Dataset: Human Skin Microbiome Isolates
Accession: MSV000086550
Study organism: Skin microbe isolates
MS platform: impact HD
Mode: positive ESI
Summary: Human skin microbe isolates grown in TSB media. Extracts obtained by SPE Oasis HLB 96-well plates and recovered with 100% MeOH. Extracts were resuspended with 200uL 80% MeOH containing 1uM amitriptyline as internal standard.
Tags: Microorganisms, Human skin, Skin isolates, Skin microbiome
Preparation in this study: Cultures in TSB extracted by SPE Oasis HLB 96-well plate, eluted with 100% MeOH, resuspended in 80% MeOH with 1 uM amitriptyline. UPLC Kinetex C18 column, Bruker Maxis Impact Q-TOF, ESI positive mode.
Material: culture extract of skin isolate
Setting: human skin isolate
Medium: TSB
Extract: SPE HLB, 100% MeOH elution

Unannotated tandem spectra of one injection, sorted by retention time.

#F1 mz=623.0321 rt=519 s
**TOP [70-100%]** 540.0038,623.0314
**HIGH [30-70%]** 477.9848,558.0150
**MID [10-30%]** 331.9431,351.9507,393.9630,413.9700,415.9657,455.9817,475.9894
**LOW [0-10%]** 287.9345,289.9304,290.9142,353.9462,373.9573,457.9790,541.0048

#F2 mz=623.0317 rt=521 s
**TOP [70-100%]** 540.0036,623.0310
**HIGH [30-70%]** 477.9848,558.0146
**MID [10-30%]** 331.9439,351.9501,393.9629,413.9701,415.9658,455.9822,475.9893
**LOW [0-10%]** 269.9224,289.9297,290.9136,291.9259,353.9456,457.9783,541.0055

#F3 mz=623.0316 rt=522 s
**TOP [70-100%]** 540.0036,623.0311
**HIGH [30-70%]** 477.9848,558.0149
**MID [10-30%]** 331.9436,351.9510,393.9630,413.9698,415.9657,455.9828,475.9898
**LOW [0-10%]** 125.9643,287.9344,289.9298,290.9146,353.9457,457.9782,541.0061

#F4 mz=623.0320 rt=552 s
**TOP [70-100%]** 540.0033,623.0316
**HIGH [30-70%]** 477.9841,558.0150
**MID [10-30%]** 331.9429,393.9629,413.9705,415.9655,455.9822,475.9891
**LOW [0-10%]** 269.9218,289.9290,291.9274,351.9502,353.9452,457.9776,478.9846,541.0045

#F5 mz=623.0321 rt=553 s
**TOP [70-100%]** 540.0032,623.0313
**HIGH [30-70%]** 477.9855,558.0142
**MID [10-30%]** 331.9425,393.9628,413.9696,415.9660,455.9816,475.9888
**LOW [0-10%]** 269.9222,287.9332,289.9299,290.9145,329.9468,351.9506,457.9785,541.0059

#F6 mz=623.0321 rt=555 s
**TOP [70-100%]** 540.0037,623.0317
**HIGH [30-70%]** 477.9846,558.0151
**MID [10-30%]** 331.9431,393.9630,413.9691,415.9655,455.9821,475.9895
**LOW [0-10%]** 269.9225,289.9296,290.9143,329.9466,351.9506,353.9457,457.9769,541.0067

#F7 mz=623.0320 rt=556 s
**TOP [70-100%]** 540.0035,623.0314
**HIGH [30-70%]** 477.9850,558.0153
**MID [10-30%]** 331.9434,393.9633,413.9699,415.9658,455.9821,475.9894,541.0067
**LOW [0-10%]** 287.9352,289.9290,351.9499,353.9465,373.9543,457.9783,478.9791

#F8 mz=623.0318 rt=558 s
**TOP [70-100%]** 540.0034,623.0314
**HIGH [30-70%]** 477.9849,558.0152
**MID [10-30%]** 331.9433,393.9630,413.9701,415.9648,455.9818,475.9889
**LOW [0-10%]** 269.9218,289.9297,290.9146,351.9506,373.9541,395.9593,457.9778,541.0062

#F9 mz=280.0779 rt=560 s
**TOP [70-100%]** 221.0007
**HIGH [30-70%]** 104.0772,164.9062
**MID [10-30%]** 104.9613
**LOW [0-10%]** 84.0485,86.0651,105.0773,164.0072,186.9747,222.0028

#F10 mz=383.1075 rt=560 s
**TOP [70-100%]** 203.0335
**HIGH [30-70%]** 164.9061
**MID [10-30%]** 186.8919
**LOW [0-10%]** 80.9146,82.9111,104.9614,142.9231,149.9877,177.0027,204.0350,207.0153,213.9881,221.0445,244.8551,288.8429

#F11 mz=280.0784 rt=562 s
**TOP [70-100%]** 220.9999
**HIGH [30-70%]** 104.0759,164.9060
**MID [10-30%]** 104.9615
**LOW [0-10%]** 84.0475,86.0632,119.9739,133.9926,164.0049,186.9758

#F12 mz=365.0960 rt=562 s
**TOP [70-100%]** 365.0962
**HIGH [30-70%]** 203.0336
**MID [10-30%]** 164.9049,186.8912,191.0548
**LOW [0-10%]** 104.9616,133.9901,142.9220,169.0745,186.0477,186.9751,199.9695,204.9024,213.9871,236.9252,238.9483

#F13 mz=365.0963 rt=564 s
**TOP [70-100%]** 365.0959
**HIGH [30-70%]** 203.0313
**MID [10-30%]** 164.9066,186.0538,186.8889
**LOW [0-10%]** 84.0109,104.9634,129.0744,133.9935,142.9211,177.0031,186.9781,191.0563,199.9767,213.9900,220.9997,288.8481

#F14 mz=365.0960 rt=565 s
**TOP [70-100%]** 365.0963
**HIGH [30-70%]** 203.0333
**MID [10-30%]** 104.9610,164.9050,191.0562
**LOW [0-10%]** 129.0776,145.0709,155.0548,177.0027,185.0240,186.8890,186.9770,191.0199,199.9724,219.0585

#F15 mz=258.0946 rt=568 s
**TOP [70-100%]** 104.0761,124.9727
**HIGH [30-70%]** 86.0637,184.0502
**MID [10-30%]** 84.0112,98.9510,110.0426,129.0756,166.0398
**LOW [0-10%]** 84.0460,125.0438,130.0262,130.0586,140.0397,155.0574,164.0057,164.9023,199.9707

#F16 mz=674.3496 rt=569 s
**TOP [70-100%]** 244.1131
**MID [10-30%]** 147.0513,171.0538,233.1111,245.1160,504.2429
**LOW [0-10%]** 70.0291,127.0596,155.0573,169.0738,171.0898,189.0660,227.0850,261.1071,268.1508,407.1872,505.2463,671.3121

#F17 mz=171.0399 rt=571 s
**TOP [70-100%]** 134.0335
**MID [10-30%]** 124.0480,152.0459
**LOW [0-10%]** 79.0190,80.0173,81.0240,94.0334,96.0496,106.0353,107.0390,123.0409,135.0364,136.0383,137.0206

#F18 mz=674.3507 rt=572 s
**TOP [70-100%]** 244.1129
**MID [10-30%]** 147.0513,233.1114,245.1153,504.2421
**LOW [0-10%]** 70.0298,127.0594,143.0923,155.0570,171.0533,171.0895,189.0658,226.1002,227.0845,261.1085,268.1502,407.1836,505.2451

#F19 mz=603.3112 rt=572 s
**TOP [70-100%]** 244.1128
**MID [10-30%]** 147.0511,169.1109,197.1085,245.1152,603.3118
**LOW [0-10%]** 70.0290,136.0493,155.0565,171.0534,183.1281,189.0667,227.0849,233.1107,261.1083,360.1810,407.1861,504.2412

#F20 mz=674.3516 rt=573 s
**TOP [70-100%]** 244.1131
**MID [10-30%]** 147.0514,233.1119,245.1156,504.2419
**LOW [0-10%]** 70.0291,127.0591,155.0579,171.0538,171.0909,189.0663,227.0868,234.1142,261.1088,268.1513,407.1862,505.2439,671.3118

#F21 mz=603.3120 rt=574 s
**TOP [70-100%]** 244.1131
**MID [10-30%]** 136.0497,147.0509,169.1109,197.1083,245.1154,603.3126
**LOW [0-10%]** 70.0293,155.0576,171.0537,183.1282,189.0667,227.0853,233.1110,261.1085,360.1832,407.1856,504.2420

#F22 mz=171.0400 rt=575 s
**TOP [70-100%]** 134.0335
**MID [10-30%]** 135.0369,152.0458
**LOW [0-10%]** 77.0034,79.0200,80.0150,81.0232,94.0325,96.0493,106.0352,107.0397,123.0397,124.0476,137.0207,153.0495,171.0404

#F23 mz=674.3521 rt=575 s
**TOP [70-100%]** 244.1129
**MID [10-30%]** 147.0512,233.1115,245.1153,504.2416
**LOW [0-10%]** 70.0293,143.0923,155.0582,171.0529,171.0908,189.0659,227.0851,234.1138,261.1082,268.1516,407.1859,505.2439,671.3093

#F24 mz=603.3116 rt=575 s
**TOP [70-100%]** 244.1131
**MID [10-30%]** 136.0494,147.0511,169.1108,197.1083,245.1158,603.3121
**LOW [0-10%]** 70.0291,130.0229,171.0532,183.1273,189.0666,227.0851,233.1112,261.1083,360.1823,407.1852,504.2401

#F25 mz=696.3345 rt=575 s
**TOP [70-100%]** 696.3342
**MID [10-30%]** 568.2729
**LOW [0-10%]** 127.0589,155.0574,171.0542,189.0668,217.0999,226.1009,312.1800,425.2104,471.2204,569.2748,651.3110,652.3145,679.3110,680.3111,693.3189,694.3083

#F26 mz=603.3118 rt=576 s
**TOP [70-100%]** 244.1131
**MID [10-30%]** 136.0495,147.0514,169.1113,197.1086,245.1162,603.3116
**LOW [0-10%]** 70.0293,130.0236,171.0544,183.1278,189.0659,227.0855,233.1116,261.1080,360.1823,407.1848,504.2416

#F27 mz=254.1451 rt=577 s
**TOP [70-100%]** 195.0925
**HIGH [30-70%]** 167.0952
**MID [10-30%]** 98.0291,125.0434,194.1081
**LOW [0-10%]** 70.0295,97.0447,122.0685,126.0450,152.0823,154.0483,166.1107,168.0992,169.1109,196.0961,197.1079,220.0904,254.1454

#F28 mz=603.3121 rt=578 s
**TOP [70-100%]** 244.1130
**MID [10-30%]** 136.0493,147.0516,169.1107,197.1082,245.1158,603.3120
**LOW [0-10%]** 70.0293,171.0538,183.1276,198.1111,227.0852,233.1113,261.1083,357.2042,360.1826,407.1852,504.2413

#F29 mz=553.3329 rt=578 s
**TOP [70-100%]** 244.1129
**MID [10-30%]** 147.0515,183.1278,211.1251,245.1160
**LOW [0-10%]** 70.0294,127.0592,130.0229,136.0484,155.0575,169.1110,171.0538,189.0663,197.1085,203.0827,212.1270,227.0843,553.3303

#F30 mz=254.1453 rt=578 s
**TOP [70-100%]** 195.0927
**HIGH [30-70%]** 167.0951
**MID [10-30%]** 98.0288,125.0433,194.1083
**LOW [0-10%]** 70.0288,97.0440,112.0569,122.0686,152.0816,154.0491,166.1110,168.0979,169.1108,196.0952,197.1077,220.0912,254.1450

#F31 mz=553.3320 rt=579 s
**TOP [70-100%]** 244.1129
**MID [10-30%]** 147.0513,183.1279,211.1251,245.1159
**LOW [0-10%]** 70.0295,127.0589,130.0224,136.0491,155.0568,169.1107,189.0657,203.0827,212.1261,227.0858,310.2004,550.2590,553.3307

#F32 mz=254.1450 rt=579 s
**TOP [70-100%]** 195.0925
**HIGH [30-70%]** 167.0949
**MID [10-30%]** 98.0286,125.0429,194.1093
**LOW [0-10%]** 70.0298,97.0441,122.0697,152.0810,153.0419,154.0493,166.1107,168.0977,169.1102,196.0957,197.1062,237.1176,254.1456

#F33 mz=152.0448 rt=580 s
**TOP [70-100%]** 134.0332,135.0034
**HIGH [30-70%]** 110.0046
**MID [10-30%]** 77.0027,80.0162,81.0234,106.0337,135.0352
**LOW [0-10%]** 79.0191,79.9919,92.9747,94.0329,105.0136,107.0422,108.0121,128.0173,136.0075,137.0216

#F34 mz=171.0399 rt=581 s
**TOP [70-100%]** 134.0334
**MID [10-30%]** 135.0370,152.0461
**LOW [0-10%]** 77.0034,79.0200,80.0154,81.0233,94.0329,96.0489,106.0353,107.0409,123.0398,124.0479,137.0202,153.0488,171.0403

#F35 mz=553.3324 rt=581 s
**TOP [70-100%]** 244.1129
**MID [10-30%]** 147.0512,183.1279,211.1254,245.1161
**LOW [0-10%]** 70.0294,127.0592,130.0228,136.0495,155.0576,169.1113,189.0662,197.1085,203.0831,212.1266,227.0854,310.2009,553.3311

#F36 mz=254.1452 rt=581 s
**TOP [70-100%]** 195.0924
**HIGH [30-70%]** 167.0948
**MID [10-30%]** 98.0288,125.0431,194.1082
**LOW [0-10%]** 70.0295,97.0446,122.0683,124.0837,154.0480,166.1104,168.0979,169.1106,196.0958,197.1072,220.0900,237.1162,254.1449

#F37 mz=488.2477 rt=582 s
**TOP [70-100%]** 147.0511,183.1280,244.1125,341.1717
**HIGH [30-70%]** 70.0295,104.0219,120.0527,130.0224,211.1246,217.1145,245.1123,342.1741,357.2033
**MID [10-30%]** 155.0569,201.0861,229.0842,260.1453,488.2457

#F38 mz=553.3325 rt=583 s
**TOP [70-100%]** 244.1128
**MID [10-30%]** 147.0512,183.1280,211.1252,245.1158
**LOW [0-10%]** 70.0293,127.0597,130.0232,136.0493,155.0573,169.1111,197.1091,203.0833,212.1279,227.0858,310.2003,343.1867,553.3311

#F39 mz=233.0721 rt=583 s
**TOP [70-100%]** 110.0418
**MID [10-30%]** 140.0421,162.0787
**LOW [0-10%]** 70.0287,81.0111,82.0188,83.0267,84.0467,86.0640,93.0129,121.0107,123.0262,141.0453,146.0354,154.0509,166.0390,207.1059,217.0897

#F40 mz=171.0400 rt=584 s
**TOP [70-100%]** 134.0335
**MID [10-30%]** 135.0368,152.0462
**LOW [0-10%]** 77.0045,79.0198,80.0157,81.0231,94.0326,96.0493,106.0355,107.0404,108.0160,123.0397,124.0474,137.0210,153.0487,171.0407

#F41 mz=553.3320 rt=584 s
**TOP [70-100%]** 244.1127
**MID [10-30%]** 147.0512,183.1279,211.1250,245.1157
**LOW [0-10%]** 70.0295,127.0593,130.0234,136.0494,155.0567,169.1111,189.0663,197.1081,203.0824,212.1273,227.0843,310.2004,553.3320

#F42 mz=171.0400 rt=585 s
**TOP [70-100%]** 134.0334
**MID [10-30%]** 135.0369,152.0460
**LOW [0-10%]** 77.0042,79.0199,80.0165,81.0221,94.0329,96.0490,106.0348,123.0403,124.0485,137.0214,153.0508,171.0403

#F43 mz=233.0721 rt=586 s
**TOP [70-100%]** 110.0420
**HIGH [30-70%]** 140.0422
**MID [10-30%]** 82.0182,162.0793,217.0888
**LOW [0-10%]** 70.0298,81.0102,83.0273,84.0478,86.0633,93.0133,96.0476,121.0115,137.0453,138.0405,154.0501,166.0368,207.1037

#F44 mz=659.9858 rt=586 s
**TOP [70-100%]** 127.0583,155.0575,171.0547,183.1280,189.0656,244.1132,658.2845
**HIGH [30-70%]** 70.0296,86.0269,116.0415,129.0757,143.0561,147.0877,226.1016,268.1170,474.1971,657.3032,658.3301

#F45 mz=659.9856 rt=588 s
**TOP [70-100%]** 155.0582,171.0535,658.2936
**HIGH [30-70%]** 70.0293,86.0634,127.0589,129.0745,183.1276,189.0657,226.0999,242.0969,244.1131,657.2690,657.3080
**MID [10-30%]** 86.0277,120.0526,143.0562,268.1158

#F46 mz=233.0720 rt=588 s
**TOP [70-100%]** 110.0418
**MID [10-30%]** 70.0305,86.0634,93.0120,140.0419,162.0786
**LOW [0-10%]** 81.0103,82.0186,84.0469,107.0208,121.0115,138.0397,141.0480,146.0363,154.0478,166.0374,207.1044,217.0920

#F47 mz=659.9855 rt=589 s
**TOP [70-100%]** 70.0291,127.0589,129.0761,155.0558,171.0539,183.1282,189.0669,244.1134,658.2838
**HIGH [30-70%]** 86.0263,86.0636,120.0531,143.0563,187.0856,212.1198,226.0998,474.1983,657.3020

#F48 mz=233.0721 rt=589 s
**TOP [70-100%]** 110.0419
**MID [10-30%]** 86.0623,140.0424
**LOW [0-10%]** 70.0291,81.0105,82.0179,84.0484,93.0122,107.0190,116.0411,120.0538,121.0129,146.0346,162.0780,175.0227,207.1049,217.0879,218.0729

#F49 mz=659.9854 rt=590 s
**TOP [70-100%]** 127.0597,155.0573,171.0532,183.1278,189.0667
**HIGH [30-70%]** 70.0298,86.0637,129.0752,171.0903,175.0967,187.0868,242.0967,244.1129,268.1159,657.2888,658.2882
**MID [10-30%]** 143.0559,147.0883

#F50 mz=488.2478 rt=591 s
**TOP [70-100%]** 147.0512,244.1133
**HIGH [30-70%]** 70.0294,104.0221,120.0521,183.1276,201.0854,217.1155,245.1117,341.1715,342.1751
**MID [10-30%]** 86.0630,127.0592,130.0229,211.1252,229.0832,260.1443,357.2035

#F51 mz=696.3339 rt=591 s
**TOP [70-100%]** 696.3347
**MID [10-30%]** 217.0995,312.1791,568.2733
**LOW [0-10%]** 70.0283,155.0574,171.0531,183.1280,189.0660,211.1249,226.1016,268.1532,294.1680,318.1540,528.3006,569.2737,651.3088,679.3043

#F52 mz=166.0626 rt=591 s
**TOP [70-100%]** 103.0235,120.0524
**MID [10-30%]** 91.0223
**LOW [0-10%]** 77.0042,79.0194,93.0372,95.0179,102.0167,104.0257,106.0341,107.0216,118.0367,119.0453,121.0557,124.0491,134.0329,149.0193,152.0480

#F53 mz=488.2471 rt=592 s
**TOP [70-100%]** 147.0512,183.1279,244.1133,341.1709
**HIGH [30-70%]** 70.0295,104.0218,120.0524,211.1253,217.1152,245.1112,260.1456,342.1734,357.2020
**MID [10-30%]** 127.0593,129.0750,130.0223,155.0573,201.0877

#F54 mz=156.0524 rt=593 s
**TOP [70-100%]** 93.0129,110.0418
**HIGH [30-70%]** 82.0193,83.0265
**MID [10-30%]** 81.0111,83.9816,92.9871,95.0287,127.0598
**LOW [0-10%]** 68.0115,70.0291,99.0625,111.0252,112.0000,130.9744,153.0424

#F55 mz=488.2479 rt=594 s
**TOP [70-100%]** 147.0510,244.1132
**HIGH [30-70%]** 70.0293,104.0224,120.0524,183.1279,201.0862,217.1142,245.1108,341.1713,342.1739
**MID [10-30%]** 86.0633,127.0591,130.0228,155.0580,171.0538,229.0849,357.2033

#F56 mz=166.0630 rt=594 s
**TOP [70-100%]** 103.0238,120.0524
**MID [10-30%]** 91.0219
**LOW [0-10%]** 70.0301,77.0034,79.0204,81.0008,92.0262,93.0372,95.0171,102.0155,104.0274,105.0143,107.0184,118.0385,119.0427,121.0562,134.0341

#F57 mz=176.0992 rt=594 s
**TOP [70-100%]** 70.0295
**MID [10-30%]** 116.0416,130.0707
**LOW [0-10%]** 68.0126,71.0139,71.0322,72.0449,84.9795,98.0280,100.9776,102.9942,112.0580,114.9946,118.9902,119.9922,133.0085,137.0026,158.0700

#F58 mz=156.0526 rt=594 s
**TOP [70-100%]** 110.0417
**HIGH [30-70%]** 83.0273,92.9877,93.0134
**MID [10-30%]** 70.0293,82.0189
**LOW [0-10%]** 81.0114,82.9465,83.9797,98.9898,99.0624,111.0273,111.9977,112.9611,127.0609,130.9740,148.9865,156.0545

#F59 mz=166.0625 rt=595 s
**TOP [70-100%]** 103.0237,120.0524
**MID [10-30%]** 91.0219
**LOW [0-10%]** 70.0290,77.0040,79.0193,81.0010,92.0257,93.0375,95.0176,102.0149,104.0266,105.0145,107.0199,118.0358,119.0443,121.0556,134.0338

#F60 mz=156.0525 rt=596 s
**TOP [70-100%]** 110.0418
**HIGH [30-70%]** 82.0187,83.0262,92.9883,93.0124
**MID [10-30%]** 70.0289,81.0099,82.9461,95.0292,98.9435,111.9988,127.0575,130.9744,148.9882
**LOW [0-10%]** 83.9828,85.0060,101.9941,112.9636

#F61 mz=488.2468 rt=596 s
**TOP [70-100%]** 147.0516,183.1274,244.1131
**HIGH [30-70%]** 70.0294,120.0526,155.0576,217.1150,341.1718,342.1752,357.2038
**MID [10-30%]** 104.0221,127.0588,129.0749,130.0233,201.0861,229.0822,245.1124,260.1451

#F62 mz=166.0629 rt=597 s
**TOP [70-100%]** 103.0237,120.0523
**MID [10-30%]** 91.0216
**LOW [0-10%]** 70.0292,77.0035,79.0202,80.9993,84.0482,93.0376,95.0181,102.0172,104.0262,105.0133,118.0372,119.0436,121.0561,134.0331,149.0222

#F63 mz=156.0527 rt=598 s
**TOP [70-100%]** 92.9881,110.0418
**HIGH [30-70%]** 83.0269,93.0120
**MID [10-30%]** 70.0289,81.0107,82.0187,82.9470,83.9818,98.9889,111.9995,112.9609,130.9744,148.9866
**LOW [0-10%]** 85.0053,95.0281,98.9432,127.0602

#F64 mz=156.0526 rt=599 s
**TOP [70-100%]** 92.9880,110.0417
**HIGH [30-70%]** 83.0269,93.0125
**MID [10-30%]** 70.0288,82.0187,82.0301,82.9467,83.9820,98.9899,111.9993,112.9614,127.0583,130.9739
**LOW [0-10%]** 81.0094,95.0286,121.0058,148.9870

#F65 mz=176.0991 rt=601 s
**TOP [70-100%]** 70.0294
**MID [10-30%]** 116.0416,130.0701
**LOW [0-10%]** 68.0138,71.0126,71.0328,72.0447,100.9774,101.9794,102.9939,104.0103,112.0567,113.0157,114.9956,118.9902,133.0087,137.0042,158.0698

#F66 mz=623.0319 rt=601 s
**TOP [70-100%]** 540.0034,623.0316
**HIGH [30-70%]** 477.9850,558.0150
**MID [10-30%]** 331.9429,393.9632,413.9696,415.9660,455.9822,475.9892
**LOW [0-10%]** 269.9226,287.9334,289.9303,351.9508,353.9455,373.9570,457.9785,541.0054
